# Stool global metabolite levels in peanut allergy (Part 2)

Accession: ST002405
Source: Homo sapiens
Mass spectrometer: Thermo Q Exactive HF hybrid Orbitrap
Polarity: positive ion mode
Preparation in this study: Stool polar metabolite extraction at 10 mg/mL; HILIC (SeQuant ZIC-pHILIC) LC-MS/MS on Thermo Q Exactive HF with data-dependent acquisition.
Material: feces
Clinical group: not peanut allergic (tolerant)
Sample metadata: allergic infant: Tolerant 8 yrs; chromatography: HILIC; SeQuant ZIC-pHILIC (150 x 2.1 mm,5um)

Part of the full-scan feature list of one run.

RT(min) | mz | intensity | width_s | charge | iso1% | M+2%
9.32 | 173.608 | 1.2e5 | 15 | - | - | -
9.32 | 231.145 | 1.1e5 | 18 | - | - | -
9.32 | 227.138 | 9.9e4 | 19 | - | - | -
9.34 | 116.093 | 6.4e5 | 8 | - | - | -
9.34 | 228.033 | 3.9e5 | 14 | - | - | -
9.34 | 326.143 | 3.1e5 | 22 | - | - | -
9.34 | 272.234 | 2.7e5 | 23 | - | - | -
9.34 | 210.112 | 2.0e5 | 14 | - | - | -
9.34 | 133.584 | 1.9e5 | 15 | - | - | -
9.34 | 227.140 | 1.8e5 | 4 | - | - | -
9.34 | 348.129 | 1.7e5 | 14 | - | - | -
9.34 | 285.154 | 1.6e5 | 25 | - | - | -
9.34 | 287.159 | 1.1e5 | 19 | - | - | -
9.34 | 199.071 | 1.0e5 | 16 | - | - | -
9.36 | 279.102 | 6.2e5 | 14 | 1 | 19 | -
9.36 | 200.102 | 3.1e5 | 9 | - | - | -
9.36 | 226.154 | 3.0e5 | 19 | 1 | 24 | -
9.36 | 254.149 | 2.9e5 | 17 | - | - | -
9.36 | 214.118 | 2.9e5 | 7 | - | - | -
9.36 | 122.061 | 2.6e5 | 16 | - | - | -
9.36 | 444.274 | 2.0e5 | 31 | - | - | -
9.36 | 257.114 | 1.8e5 | 24 | - | - | -
9.36 | 345.226 | 1.6e5 | 15 | - | - | -
9.36 | 274.141 | 1.4e5 | 15 | - | - | -
9.36 | 219.135 | 1.3e5 | 14 | - | - | -
9.36 | 173.116 | 1.3e5 | 9 | - | - | -
9.36 | 195.106 | 1.2e5 | 12 | - | - | -
9.36 | 327.157 | 1.1e5 | 22 | - | - | -
9.39 | 234.096 | 4.6e5 | 20 | 1 | 16 | -
9.39 | 288.106 | 3.6e5 | 18 | - | - | -
9.39 | 226.156 | 3.1e5 | 21 | 1 | 23 | -
9.39 | 173.056 | 2.7e5 | 12 | - | - | -
9.39 | 345.223 | 1.4e5 | 23 | - | - | -
9.39 | 280.103 | 1.1e5 | 28 | - | - | -
9.41 | 270.117 | 6.2e5 | 24 | 1 | 13 | -
9.41 | 200.103 | 4.9e5 | 16 | - | - | -
9.41 | 288.109 | 4.3e5 | 16 | - | - | -
9.41 | 254.151 | 3.5e5 | 18 | - | - | -
9.41 | 117.068 | 2.2e5 | 12 | - | - | -
9.41 | 136.097 | 1.7e5 | 8 | - | - | -
9.41 | 192.086 | 1.6e5 | 16 | - | - | -
9.41 | 163.133 | 1.5e5 | 32 | - | - | -
9.41 | 128.107 | 1.5e5 | 7 | - | - | -
9.41 | 190.127 | 1.5e5 | 5 | - | - | -
9.41 | 221.639 | 1.3e5 | 27 | - | - | -
9.41 | 274.138 | 1.2e5 | 17 | - | - | -
9.41 | 183.096 | 1.1e5 | 10 | - | - | -
9.43 | 75.076 | 6.4e5 | 15 | - | - | -
9.43 | 232.119 | 4.4e5 | 18 | - | - | -
9.43 | 139.018 | 3.1e5 | 49 | - | - | -
9.43 | 117.068 | 3.0e5 | 12 | - | - | -
9.43 | 298.148 | 2.8e5 | 23 | - | - | -
9.43 | 121.088 | 2.5e5 | 12 | - | - | -
9.43 | 218.113 | 2.3e5 | 12 | - | - | -
9.43 | 464.250 | 2.0e5 | 35 | - | - | -
9.43 | 166.108 | 1.9e5 | 11 | - | - | -
9.43 | 204.098 | 1.9e5 | 18 | - | - | -
9.43 | 281.151 | 1.5e5 | 30 | - | - | -
9.43 | 281.112 | 1.5e5 | 20 | - | - | -
9.43 | 203.092 | 1.5e5 | 14 | - | - | -
9.43 | 348.125 | 1.3e5 | 19 | - | - | -
9.43 | 343.141 | 1.2e5 | 19 | - | - | -
9.43 | 110.072 | 1.1e5 | 19 | - | - | -
9.43 | 231.133 | 1.1e5 | 16 | - | - | -
9.43 | 186.113 | 1.0e5 | 8 | - | - | -
9.45 | 232.117 | 4.6e5 | 14 | - | - | -
9.45 | 234.135 | 4.1e5 | 46 | - | - | -
9.45 | 272.232 | 2.7e5 | 23 | - | - | -
9.45 | 204.143 | 2.4e5 | 8 | - | - | -
9.45 | 271.139 | 1.5e5 | 21 | - | - | -
9.45 | 198.197 | 1.0e5 | 16 | - | - | -
9.45 | 281.114 | 9.9e4 | 14 | - | - | -
9.48 | 219.107 | 3.5e5 | 9 | - | - | -
9.48 | 298.151 | 3.4e5 | 15 | - | - | -
9.48 | 84.081 | 3.0e5 | 6 | - | - | -
9.48 | 123.041 | 2.5e5 | 33 | - | - | -
9.48 | 146.149 | 2.3e5 | 15 | - | - | -
9.48 | 225.074 | 1.6e5 | 12 | - | - | -
9.48 | 124.089 | 1.4e5 | 12 | - | - | -
9.48 | 253.090 | 1.3e5 | 17 | - | - | -
9.48 | 116.117 | 1.3e5 | 15 | - | - | -
9.48 | 158.128 | 1.2e5 | 11 | - | - | -
9.48 | 115.775 | 1.0e5 | 12 | - | - | -
9.50 | 259.091 | 4.5e5 | 15 | 1 | 18 | 21
9.50 | 122.110 | 3.2e5 | 7 | - | - | -
9.50 | 204.099 | 2.6e5 | 10 | - | - | -
9.50 | 156.041 | 2.2e5 | 10 | - | - | -
9.50 | 346.207 | 1.8e5 | 14 | - | - | -
9.50 | 464.255 | 1.7e5 | 32 | 1 | 48 | -
9.50 | 346.210 | 1.5e5 | 19 | - | - | -
9.50 | 216.124 | 1.4e5 | 21 | - | - | -
9.50 | 253.093 | 1.4e5 | 21 | - | - | -
9.50 | 240.133 | 1.2e5 | 9 | - | - | -
9.50 | 267.132 | 1.2e5 | 19 | - | - | -
9.50 | 152.071 | 1.2e5 | 21 | - | - | -
9.50 | 382.173 | 1.1e5 | 19 | - | - | -
9.52 | 234.144 | 4.4e5 | 16 | - | - | -
9.52 | 139.018 | 3.6e5 | 33 | - | - | -
9.52 | 116.095 | 2.4e5 | 11 | - | - | -
9.52 | 156.041 | 2.2e5 | 12 | - | - | -
9.52 | 182.045 | 1.9e5 | 12 | - | - | -
9.52 | 231.099 | 1.8e5 | 11 | - | - | -
9.52 | 267.135 | 1.7e5 | 16 | - | - | -
9.52 | 173.056 | 1.6e5 | 9 | - | - | -
9.52 | 271.141 | 1.6e5 | 18 | - | - | -
9.52 | 145.098 | 1.3e5 | 6 | - | - | -
9.52 | 191.105 | 1.2e5 | 15 | - | - | -
9.52 | 233.151 | 1.2e5 | 14 | - | - | -
9.52 | 221.638 | 1.1e5 | 35 | - | - | -
9.52 | 159.090 | 1.1e5 | 11 | - | - | -
9.55 | 234.146 | 6.6e5 | 15 | - | - | -
9.55 | 273.115 | 6.0e5 | 15 | 1 | 18 | -
9.55 | 240.124 | 5.6e5 | 15 | 1 | 12 | -
9.55 | 240.122 | 5.5e5 | 17 | 1 | 12 | -
9.55 | 255.133 | 3.0e5 | 21 | - | - | -
9.55 | 136.076 | 2.5e5 | 12 | - | - | -
9.55 | 213.099 | 2.4e5 | 17 | - | - | -
9.55 | 211.106 | 2.0e5 | 14 | - | - | -
9.55 | 219.135 | 1.6e5 | 9 | - | - | -
9.55 | 269.149 | 1.2e5 | 14 | - | - | -
9.57 | 259.094 | 4.8e5 | 14 | 1 | 17 | 20
9.57 | 262.127 | 2.5e5 | 30 | - | - | -
9.57 | 318.128 | 2.5e5 | 16 | - | - | -
9.57 | 318.131 | 2.5e5 | 16 | - | - | -
9.57 | 231.097 | 1.9e5 | 17 | - | - | -
9.57 | 84.081 | 1.6e5 | 9 | - | - | -
9.57 | 258.085 | 1.2e5 | 19 | - | - | -
9.57 | 189.088 | 1.0e5 | 17 | - | - | -
9.60 | 135.102 | 4.6e5 | 29 | - | - | -
9.60 | 157.098 | 3.8e5 | 27 | - | - | -
9.60 | 286.186 | 3.0e5 | 23 | - | - | -
9.60 | 310.151 | 2.6e5 | 21 | - | - | -
9.60 | 171.096 | 1.7e5 | 8 | - | - | -
9.60 | 103.124 | 1.4e5 | 29 | - | - | -
9.60 | 269.151 | 1.3e5 | 7 | - | - | -
9.62 | 214.071 | 6.6e5 | 12 | - | - | -
9.62 | 202.083 | 6.0e5 | 14 | - | - | -
9.62 | 259.128 | 5.0e5 | 11 | 1 | 12 | -
9.62 | 171.113 | 4.2e5 | 39 | - | - | -
9.62 | 255.135 | 3.6e5 | 16 | 1 | 27 | -
9.62 | 156.066 | 3.3e5 | 9 | - | - | -
9.62 | 202.144 | 2.9e5 | 14 | - | - | -
9.62 | 180.087 | 2.2e5 | 19 | - | - | -
9.62 | 286.130 | 1.9e5 | 18 | - | - | -
9.62 | 144.102 | 1.8e5 | 9 | - | - | -
9.62 | 158.082 | 1.4e5 | 17 | - | - | -
9.62 | 191.106 | 1.4e5 | 11 | - | - | -
9.62 | 145.100 | 1.2e5 | 12 | - | - | -
9.62 | 333.164 | 1.1e5 | 19 | - | - | -
9.64 | 214.119 | 6.7e5 | 21 | 1 | 11 | -
9.64 | 305.136 | 6.7e5 | 19 | - | - | -
9.64 | 288.193 | 6.7e5 | 15 | 1 | 18 | -
9.64 | 217.155 | 6.4e5 | 19 | - | - | -
9.64 | 288.190 | 6.2e5 | 19 | 1 | 19 | -
9.64 | 259.130 | 5.4e5 | 12 | 1 | 11 | -
9.64 | 208.118 | 3.8e5 | 13 | - | - | -
9.64 | 286.189 | 2.9e5 | 22 | - | - | -
9.64 | 213.099 | 2.6e5 | 23 | - | - | -
9.64 | 252.135 | 1.3e5 | 12 | - | - | -
9.64 | 320.136 | 1.1e5 | 13 | - | - | -
9.64 | 219.123 | 1.1e5 | 12 | - | - | -
9.64 | 253.154 | 1.0e5 | 26 | - | - | -
9.66 | 258.098 | 6.2e5 | 16 | - | - | -
9.66 | 198.088 | 3.7e5 | 12 | - | - | -
9.66 | 245.148 | 3.1e5 | 19 | - | - | -
9.66 | 270.146 | 2.2e5 | 20 | - | - | -
9.66 | 238.130 | 2.0e5 | 17 | - | - | -
9.66 | 215.104 | 1.7e5 | 16 | - | - | -
9.66 | 252.133 | 1.2e5 | 16 | - | - | -
9.66 | 231.171 | 1.2e5 | 16 | - | - | -
9.66 | 320.132 | 1.1e5 | 15 | - | - | -
9.68 | 258.096 | 5.3e5 | 16 | - | - | -
9.68 | 245.151 | 3.7e5 | 19 | - | - | -
9.68 | 258.144 | 3.6e5 | 19 | 1 | 16 | -
9.68 | 300.343 | 3.4e5 | 14 | - | - | -
9.68 | 242.112 | 1.9e5 | 19 | - | - | -
9.68 | 152.129 | 1.9e5 | 30 | - | - | -
9.68 | 192.124 | 1.8e5 | 8 | - | - | -
9.68 | 132.102 | 1.8e5 | 6 | - | - | -
9.68 | 270.143 | 1.7e5 | 20 | - | - | -
9.68 | 241.117 | 1.5e5 | 26 | - | - | -
9.68 | 185.081 | 1.3e5 | 14 | - | - | -
9.68 | 215.102 | 1.3e5 | 15 | - | - | -
9.68 | 253.156 | 1.2e5 | 13 | - | - | -
9.68 | 207.087 | 1.1e5 | 9 | - | - | -
9.68 | 247.078 | 1.0e5 | 19 | - | - | -
9.70 | 155.045 | 3.8e5 | 9 | - | - | -
9.70 | 304.149 | 2.3e5 | 17 | - | - | -
9.70 | 82.066 | 2.3e5 | 17 | - | - | -
9.70 | 168.063 | 2.2e5 | 16 | - | - | -
9.70 | 241.119 | 1.4e5 | 21 | - | - | -
9.70 | 195.113 | 1.4e5 | 16 | - | - | -
9.70 | 277.174 | 1.3e5 | 13 | - | - | -
9.70 | 314.086 | 1.1e5 | 13 | - | - | -
9.72 | 242.115 | 2.8e5 | 20 | - | - | -
9.72 | 147.079 | 2.3e5 | 13 | - | - | -
9.72 | 286.127 | 1.8e5 | 27 | - | - | -
9.72 | 202.083 | 1.7e5 | 6 | - | - | -
9.72 | 247.080 | 1.5e5 | 19 | - | - | -
9.72 | 291.156 | 1.5e5 | 27 | - | - | -
9.72 | 256.156 | 1.3e5 | 17 | - | - | -
9.72 | 136.086 | 1.3e5 | 5 | - | - | -
9.72 | 145.662 | 1.3e5 | 11 | - | - | -
9.72 | 159.096 | 1.2e5 | 5 | - | - | -
9.72 | 146.502 | 1.1e5 | 10 | - | - | -
9.72 | 308.159 | 1.0e5 | 18 | - | - | -
9.75 | 166.108 | 1.9e5 | 25 | - | - | -
9.75 | 371.143 | 1.8e5 | 16 | - | - | -
9.75 | 238.093 | 1.8e5 | 9 | - | - | -
9.75 | 186.077 | 1.6e5 | 24 | - | - | -
9.75 | 310.148 | 1.4e5 | 26 | - | - | -
9.75 | 277.177 | 1.4e5 | 26 | - | - | -
9.75 | 344.157 | 1.2e5 | 22 | - | - | -
9.75 | 195.114 | 1.0e5 | 7 | - | - | -
9.77 | 160.109 | 5.9e5 | 16 | - | - | -
9.77 | 206.102 | 5.0e5 | 26 | - | - | -
9.77 | 198.088 | 4.0e5 | 14 | - | - | -
9.77 | 258.146 | 3.5e5 | 24 | - | - | -
9.77 | 155.046 | 2.5e5 | 5 | - | - | -
9.77 | 146.980 | 2.3e5 | 22 | - | - | -
9.77 | 86.097 | 1.8e5 | 25 | - | - | -
9.77 | 344.132 | 1.8e5 | 17 | - | - | -
9.77 | 132.102 | 1.7e5 | 17 | - | - | -
9.77 | 248.167 | 1.6e5 | 23 | - | - | -
9.77 | 264.091 | 1.5e5 | 9 | - | - | -
9.77 | 238.092 | 1.4e5 | 19 | - | - | -
9.77 | 125.043 | 1.2e5 | 11 | - | - | -
9.77 | 212.056 | 1.1e5 | 12 | - | - | -
9.77 | 241.081 | 1.1e5 | 14 | - | - | -
9.79 | 146.149 | 3.3e5 | 5 | - | - | -
9.79 | 304.152 | 2.6e5 | 19 | - | - | -
9.79 | 188.093 | 2.2e5 | 41 | - | - | -
9.79 | 187.108 | 1.9e5 | 22 | - | - | -
9.79 | 302.125 | 1.8e5 | 45 | - | - | -
9.79 | 238.128 | 1.7e5 | 37 | - | - | -
9.79 | 254.124 | 1.7e5 | 8 | - | - | -
9.79 | 245.115 | 1.5e5 | 13 | - | - | -
9.79 | 264.109 | 1.2e5 | 8 | - | - | -
9.79 | 289.149 | 1.1e5 | 8 | - | - | -
9.79 | 276.107 | 1.1e5 | 30 | - | - | -
9.79 | 273.109 | 1.0e5 | 19 | - | - | -
9.81 | 244.083 | 5.4e5 | 13 | - | - | -
9.81 | 144.983 | 4.2e5 | 50 | - | - | -
9.81 | 146.050 | 3.4e5 | 16 | - | - | -
9.81 | 120.066 | 2.4e5 | 11 | - | - | -
9.81 | 264.089 | 2.3e5 | 12 | - | - | -
9.81 | 288.204 | 2.1e5 | 12 | - | - | -
9.81 | 237.124 | 1.9e5 | 11 | - | - | -
9.81 | 317.220 | 1.6e5 | 16 | - | - | -
9.81 | 344.154 | 1.4e5 | 22 | - | - | -
9.81 | 226.070 | 1.3e5 | 11 | - | - | -
9.81 | 233.150 | 1.3e5 | 18 | - | - | -
9.81 | 317.082 | 1.1e5 | 22 | - | - | -
9.81 | 273.107 | 1.1e5 | 18 | - | - | -
9.81 | 240.088 | 1.0e5 | 5 | - | - | -
9.84 | 244.080 | 5.9e5 | 14 | - | - | -
9.84 | 222.098 | 4.5e5 | 48 | - | - | -
9.84 | 144.066 | 4.4e5 | 16 | - | - | -
9.84 | 245.112 | 2.4e5 | 22 | - | - | -
9.84 | 273.146 | 2.3e5 | 13 | - | - | -
9.84 | 102.056 | 2.3e5 | 10 | - | - | -
9.84 | 184.061 | 2.3e5 | 7 | - | - | -
9.84 | 206.084 | 2.2e5 | 14 | - | - | -
9.84 | 134.053 | 1.9e5 | 16 | - | - | -
9.84 | 344.136 | 1.8e5 | 25 | - | - | -
9.84 | 227.140 | 1.4e5 | 14 | - | - | -
9.84 | 261.098 | 1.2e5 | 11 | - | - | -
9.84 | 260.198 | 1.2e5 | 21 | - | - | -
9.84 | 201.124 | 1.2e5 | 17 | - | - | -
9.84 | 458.268 | 1.2e5 | 14 | - | - | -
9.84 | 421.132 | 1.2e5 | 20 | - | - | -
9.84 | 354.286 | 1.2e5 | 8 | - | - | -
9.84 | 257.150 | 1.1e5 | 8 | - | - | -
9.84 | 172.072 | 1.1e5 | 11 | - | - | -
9.84 | 236.150 | 1.0e5 | 16 | - | - | -
9.86 | 160.061 | 5.6e5 | 10 | - | - | -
9.86 | 191.110 | 4.6e5 | 22 | - | - | -
9.86 | 161.092 | 2.9e5 | 14 | - | - | -
9.86 | 145.061 | 2.8e5 | 10 | - | - | -
9.86 | 317.216 | 2.1e5 | 22 | - | - | -
9.86 | 254.122 | 2.0e5 | 12 | - | - | -
9.86 | 225.124 | 2.0e5 | 20 | - | - | -
9.86 | 230.113 | 1.8e5 | 12 | - | - | -
9.86 | 290.125 | 1.8e5 | 15 | - | - | -
9.86 | 332.135 | 1.5e5 | 11 | - | - | -
9.86 | 349.108 | 1.4e5 | 15 | - | - | -
9.86 | 101.060 | 1.4e5 | 7 | - | - | -
9.86 | 180.160 | 1.2e5 | 7 | - | - | -
9.89 | 173.092 | 4.1e5 | 16 | - | - | -
9.89 | 230.115 | 2.9e5 | 12 | - | - | -
9.89 | 302.122 | 1.9e5 | 21 | - | - | -
9.89 | 288.202 | 1.9e5 | 25 | - | - | -
9.89 | 296.135 | 1.8e5 | 7 | - | - | -
9.89 | 240.086 | 1.5e5 | 20 | - | - | -
9.89 | 70.692 | 1.2e5 | 12 | - | - | -
9.91 | 270.096 | 5.1e5 | 26 | - | - | -
9.91 | 270.099 | 4.6e5 | 29 | - | - | -
9.91 | 164.067 | 4.4e5 | 43 | - | - | -
9.91 | 206.085 | 3.5e5 | 9 | - | - | -
9.91 | 225.122 | 3.3e5 | 15 | - | - | -
9.91 | 231.133 | 3.3e5 | 22 | - | - | -
9.91 | 143.045 | 2.5e5 | 12 | - | - | -
9.91 | 202.108 | 2.5e5 | 17 | - | - | -
9.91 | 142.087 | 1.9e5 | 13 | - | - | -
9.91 | 235.093 | 1.7e5 | 13 | - | - | -
9.93 | 234.115 | 5.6e5 | 16 | 1 | 16 | -
9.93 | 250.130 | 5.2e5 | 19 | - | - | -
9.93 | 160.060 | 5.0e5 | 15 | - | - | -
9.93 | 139.018 | 4.3e5 | 17 | - | - | -
9.93 | 277.088 | 2.8e5 | 22 | - | - | -
9.93 | 318.164 | 2.8e5 | 8 | - | - | -
9.93 | 458.263 | 2.6e5 | 13 | 1 | 26 | -
9.93 | 296.133 | 1.6e5 | 41 | - | - | -
9.93 | 121.781 | 1.6e5 | 12 | - | - | -
9.93 | 286.092 | 1.1e5 | 13 | - | - | -
9.96 | 217.119 | 6.5e5 | 15 | - | - | -
9.96 | 144.102 | 6.1e5 | 31 | - | - | -
9.96 | 210.079 | 5.4e5 | 12 | - | - | -
9.96 | 159.653 | 5.3e5 | 9 | - | - | -
9.96 | 165.055 | 5.3e5 | 15 | - | - | -
9.96 | 284.173 | 4.9e5 | 12 | - | - | -
9.96 | 160.616 | 4.6e5 | 11 | - | - | -
9.96 | 145.699 | 3.7e5 | 13 | - | - | -
9.96 | 146.538 | 3.6e5 | 9 | - | - | -
9.96 | 220.081 | 3.5e5 | 13 | - | - | -
9.96 | 146.181 | 3.1e5 | 13 | - | - | -
9.96 | 308.132 | 2.8e5 | 24 | - | - | -
9.96 | 152.128 | 2.6e5 | 35 | - | - | -
9.96 | 198.076 | 2.4e5 | 27 | - | - | -
9.96 | 146.139 | 2.2e5 | 12 | - | - | -
9.96 | 123.040 | 2.2e5 | 6 | - | - | -
9.96 | 235.092 | 2.2e5 | 9 | - | - | -
9.96 | 349.112 | 2.1e5 | 25 | - | - | -
9.96 | 302.135 | 1.4e5 | 10 | - | - | -
9.96 | 121.777 | 1.3e5 | 10 | - | - | -
9.96 | 250.092 | 9.9e4 | 13 | - | - | -
9.99 | 217.117 | 4.8e5 | 16 | - | - | -
9.99 | 87.045 | 4.8e5 | 15 | - | - | -
9.99 | 161.100 | 4.5e5 | 13 | - | - | -
9.99 | 160.615 | 4.0e5 | 13 | - | - | -
9.99 | 101.060 | 3.8e5 | 12 | - | - | -
9.99 | 220.082 | 3.8e5 | 10 | - | - | -
9.99 | 159.654 | 3.5e5 | 13 | - | - | -
9.99 | 231.135 | 3.4e5 | 15 | - | - | -
9.99 | 160.206 | 3.2e5 | 16 | - | - | -
9.99 | 291.153 | 3.0e5 | 17 | - | - | -
9.99 | 254.124 | 3.0e5 | 8 | - | - | -
9.99 | 214.091 | 3.0e5 | 11 | - | - | -
9.99 | 234.098 | 2.8e5 | 9 | - | - | -
9.99 | 261.117 | 2.6e5 | 16 | - | - | -
9.99 | 145.731 | 2.3e5 | 12 | - | - | -
9.99 | 145.700 | 2.3e5 | 18 | - | - | -
9.99 | 318.167 | 2.0e5 | 10 | - | - | -
9.99 | 246.097 | 1.4e5 | 17 | - | - | -
10.01 | 219.133 | 5.1e5 | 20 | - | - | -
10.01 | 284.170 | 3.7e5 | 18 | - | - | -
10.01 | 277.091 | 3.1e5 | 12 | - | - | -
10.01 | 159.690 | 2.7e5 | 12 | - | - | -
10.01 | 272.135 | 2.4e5 | 18 | - | - | -
10.01 | 160.578 | 2.4e5 | 12 | - | - | -
10.01 | 176.111 | 2.0e5 | 12 | - | - | -
10.01 | 112.076 | 1.9e5 | 8 | - | - | -
10.04 | 128.071 | 5.0e5 | 14 | - | - | -
10.04 | 130.159 | 3.2e5 | 15 | - | - | -
10.04 | 346.210 | 2.8e5 | 15 | - | - | -
10.04 | 244.117 | 2.3e5 | 20 | - | - | -
10.04 | 97.992 | 2.2e5 | 10 | - | - | -
10.04 | 240.145 | 2.1e5 | 9 | - | - | -
10.04 | 146.505 | 1.9e5 | 19 | - | - | -
10.04 | 275.125 | 1.8e5 | 17 | - | - | -
10.04 | 107.873 | 1.5e5 | 13 | - | - | -
10.04 | 86.358 | 1.3e5 | 11 | - | - | -
10.04 | 271.101 | 1.1e5 | 9 | - | - | -
10.06 | 274.186 | 5.0e5 | 14 | - | - | -
10.06 | 194.102 | 4.0e5 | 4 | - | - | -
10.06 | 202.090 | 3.0e5 | 15 | - | - | -
10.06 | 291.157 | 2.9e5 | 13 | - | - | -
10.06 | 196.058 | 2.7e5 | 9 | - | - | -
10.06 | 294.117 | 2.3e5 | 14 | - | - | -
10.06 | 189.124 | 2.3e5 | 12 | - | - | -
10.06 | 232.147 | 1.9e5 | 17 | - | - | -
10.06 | 348.098 | 1.8e5 | 22 | - | - | -
10.06 | 282.119 | 1.6e5 | 7 | - | - | -
10.06 | 257.113 | 1.5e5 | 20 | - | - | -
10.08 | 116.071 | 5.8e5 | 35 | - | - | -
10.08 | 274.189 | 5.5e5 | 15 | - | - | -
10.08 | 273.143 | 2.6e5 | 9 | - | - | -
10.08 | 221.113 | 2.6e5 | 11 | - | - | -
10.08 | 272.132 | 2.4e5 | 15 | - | - | -
10.08 | 147.023 | 2.3e5 | 12 | - | - | -
10.08 | 260.125 | 2.0e5 | 15 | - | - | -
10.08 | 101.060 | 1.6e5 | 9 | - | - | -
10.11 | 292.138 | 3.5e5 | 13 | 1 | 16 | -
10.11 | 346.207 | 3.1e5 | 12 | - | - | -
10.11 | 261.143 | 3.1e5 | 18 | - | - | -
10.11 | 267.133 | 3.0e5 | 25 | - | - | -
10.11 | 146.137 | 1.7e5 | 17 | - | - | -
10.11 | 277.068 | 1.5e5 | 11 | - | - | -
10.11 | 260.123 | 1.5e5 | 38 | - | - | -
10.11 | 193.090 | 1.4e5 | 14 | - | - | -
